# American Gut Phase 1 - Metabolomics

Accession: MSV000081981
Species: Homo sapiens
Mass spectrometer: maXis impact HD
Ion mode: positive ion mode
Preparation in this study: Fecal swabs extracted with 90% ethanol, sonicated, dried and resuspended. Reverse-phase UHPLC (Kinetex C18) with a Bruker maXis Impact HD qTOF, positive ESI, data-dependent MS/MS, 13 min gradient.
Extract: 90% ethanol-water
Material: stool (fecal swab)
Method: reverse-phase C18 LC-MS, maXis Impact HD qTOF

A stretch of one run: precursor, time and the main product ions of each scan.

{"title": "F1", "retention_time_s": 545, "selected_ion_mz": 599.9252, "ions": [[87.0458,40],[102.0799,14],[109.1058,14],[115.0757,25],[227.1993,98],[255.2325,100],[355.2633,17],[597.3299,14],[597.9585,16],[599.9291,89]]}

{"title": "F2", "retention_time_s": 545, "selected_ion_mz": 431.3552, "ions": [[98.9842,100],[137.0597,7],[139.0798,5],[151.0735,7],[163.1102,7],[165.0908,23],[167.0687,29],[267.1737,9],[429.3741,9],[431.3534,30]]}

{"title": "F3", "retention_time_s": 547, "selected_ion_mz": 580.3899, "ions": [[117.0924,33],[175.1354,15],[215.1405,8],[227.1998,28],[228.2061,10],[255.2318,40],[577.4835,7],[577.9124,14],[578.4120,15],[580.3854,100]]}

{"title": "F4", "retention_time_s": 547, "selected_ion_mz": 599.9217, "ions": [[113.1286,15],[227.2018,100],[228.2087,18],[255.2305,34],[257.2420,15],[283.2626,19],[311.2939,16],[530.9932,15],[597.4316,21],[599.9269,22]]}

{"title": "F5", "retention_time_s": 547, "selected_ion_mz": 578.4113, "ions": [[81.0361,52],[117.0924,92],[146.1119,52],[175.1343,62],[186.1233,100],[227.2007,54],[233.1748,64],[255.2329,92],[310.3073,44],[575.3768,80]]}

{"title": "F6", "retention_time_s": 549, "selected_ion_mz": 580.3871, "ions": [[117.0905,32],[175.1287,23],[204.1546,12],[227.2001,32],[244.1374,14],[255.2377,13],[299.3035,12],[360.2519,12],[577.9050,23],[580.3845,100]]}

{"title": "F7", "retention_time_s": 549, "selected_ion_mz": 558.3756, "ions": [[87.0431,48],[124.0869,56],[231.1502,20],[233.1732,28],[255.2338,56],[357.2802,84],[358.2818,24],[556.3643,39],[556.5333,21],[558.3708,100]]}

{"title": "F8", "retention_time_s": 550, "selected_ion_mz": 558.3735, "ions": [[87.0435,20],[124.0856,59],[175.1335,10],[183.1222,9],[227.1975,34],[255.2327,28],[357.2811,32],[555.4352,11],[556.3707,24],[558.3763,100]]}

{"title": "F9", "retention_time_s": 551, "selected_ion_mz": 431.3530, "ions": [[98.9836,69],[137.0638,7],[151.0768,13],[165.0538,8],[165.0899,8],[167.0691,34],[207.1025,8],[235.1339,7],[429.2839,12],[431.3553,100]]}

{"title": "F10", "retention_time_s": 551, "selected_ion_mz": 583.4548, "ions": [[117.0897,31],[186.1262,19],[233.1779,9],[291.2139,10],[311.2924,7],[313.2000,9],[349.2549,7],[580.3912,23],[581.4346,26],[583.4569,100]]}

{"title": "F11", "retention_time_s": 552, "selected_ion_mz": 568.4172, "ions": [[117.0896,17],[175.1315,21],[282.2811,100],[283.2817,40],[309.3293,24],[310.3128,87],[311.3124,24],[327.3392,20],[565.5676,76],[566.5707,45]]}

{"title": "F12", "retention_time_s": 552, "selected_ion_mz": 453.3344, "ions": [[98.9839,19],[171.0000,3],[186.9820,5],[187.0367,81],[188.0466,3],[203.1335,3],[205.0448,9],[347.1484,4],[450.4218,3],[453.3366,100]]}

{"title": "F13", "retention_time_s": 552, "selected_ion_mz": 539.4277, "ions": [[87.0423,26],[281.2990,19],[282.2786,72],[283.2849,29],[524.5200,18],[536.6079,27],[536.8560,29],[537.2691,21],[537.5352,21],[539.4263,100]]}

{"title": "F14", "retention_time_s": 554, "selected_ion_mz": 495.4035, "ions": [[98.9846,100],[113.0637,6],[187.0360,20],[267.1735,14],[435.3605,17],[436.3703,20],[437.3795,7],[453.3274,39],[457.3370,8],[493.2299,8]]}

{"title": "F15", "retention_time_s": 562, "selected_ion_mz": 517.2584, "ions": [[83.0848,9],[151.1460,7],[357.1511,7],[405.2059,12],[417.3510,8],[461.2830,8],[473.1908,15],[488.2266,29],[515.3563,100],[517.2637,75]]}

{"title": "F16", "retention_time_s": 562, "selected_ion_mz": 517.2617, "ions": [[171.1407,9],[350.1648,10],[403.2587,9],[458.4393,9],[487.2148,17],[488.2138,28],[489.2487,9],[514.9247,9],[515.3553,69],[517.2617,100]]}

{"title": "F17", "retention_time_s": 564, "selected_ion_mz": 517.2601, "ions": [[98.9856,7],[109.1036,8],[429.2225,6],[445.2550,7],[473.1932,7],[487.2162,11],[502.2310,7],[515.2532,10],[515.3492,65],[517.2582,100]]}

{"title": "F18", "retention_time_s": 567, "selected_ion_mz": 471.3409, "ions": [[104.9889,46],[163.0527,81],[165.0540,60],[251.0479,53],[255.1237,72],[311.2558,58],[411.3217,100],[413.3021,65],[468.3830,56],[469.3978,72]]}

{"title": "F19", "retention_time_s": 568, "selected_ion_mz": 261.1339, "ions": [[121.1036,5],[215.8847,6],[246.0610,3],[261.1301,100]]}

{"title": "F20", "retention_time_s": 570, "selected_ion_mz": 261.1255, "ions": [[132.4365,100],[189.0576,39],[241.2687,59]]}

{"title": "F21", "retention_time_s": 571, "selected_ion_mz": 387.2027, "ions": [[79.0365,7],[97.0635,9],[205.1606,8],[265.1678,10],[341.1927,7],[374.0528,6],[385.2176,8],[385.2556,52],[385.3424,6],[387.2008,100]]}

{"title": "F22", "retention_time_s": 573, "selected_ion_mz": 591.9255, "ions": [[81.0719,63],[245.1545,53],[255.2353,61],[282.2677,59],[283.2693,100],[310.3146,55],[588.3817,56],[588.5423,60],[590.3851,64],[591.9309,69]]}

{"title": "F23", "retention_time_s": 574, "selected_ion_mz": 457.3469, "ions": [[187.0362,11],[261.1483,10],[369.2224,5],[392.4240,8],[441.2043,5],[455.3356,8],[457.3456,100]]}

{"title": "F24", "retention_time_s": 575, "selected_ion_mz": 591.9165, "ions": [[175.1302,44],[227.1793,34],[227.2013,43],[255.2362,45],[283.2697,100],[363.1583,39],[398.0865,32],[589.3553,68],[589.4307,59],[591.9229,32]]}

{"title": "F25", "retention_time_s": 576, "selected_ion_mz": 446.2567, "ions": [[165.0882,50],[175.1371,37],[177.1228,30],[235.1118,23],[355.7343,33],[387.2019,29],[399.2400,42],[400.2245,27],[443.3338,100],[444.3403,52]]}

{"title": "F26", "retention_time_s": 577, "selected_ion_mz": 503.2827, "ions": [[295.2105,11],[300.1929,11],[343.1668,10],[463.3464,10],[474.7989,9],[500.3687,19],[501.3004,12],[501.3399,16],[501.3773,12],[503.2831,100]]}

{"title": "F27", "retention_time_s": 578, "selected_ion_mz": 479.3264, "ions": [[98.9827,87],[120.8603,14],[216.1696,12],[225.0432,10],[227.1944,15],[228.2388,10],[286.1902,11],[311.2953,10],[435.3658,24],[479.3250,100]]}

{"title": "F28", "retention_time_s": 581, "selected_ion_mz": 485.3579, "ions": [[104.9940,10],[119.0098,22],[132.1025,9],[232.8748,10],[287.2602,12],[356.9866,9],[445.0575,12],[464.4979,9],[483.3910,11],[485.3598,100]]}

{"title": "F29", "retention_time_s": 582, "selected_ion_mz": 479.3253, "ions": [[89.0616,13],[98.9841,94],[124.9374,16],[227.2206,12],[256.2614,9],[311.1254,11],[435.3568,10],[436.3653,9],[477.3351,8],[479.3270,100]]}

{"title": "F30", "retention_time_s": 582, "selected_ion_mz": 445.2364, "ions": [[85.1013,9],[275.9769,6],[399.2410,19],[411.4233,7],[425.3027,7],[443.1555,11],[443.2578,13],[443.3004,67],[443.3371,44],[445.2418,100]]}
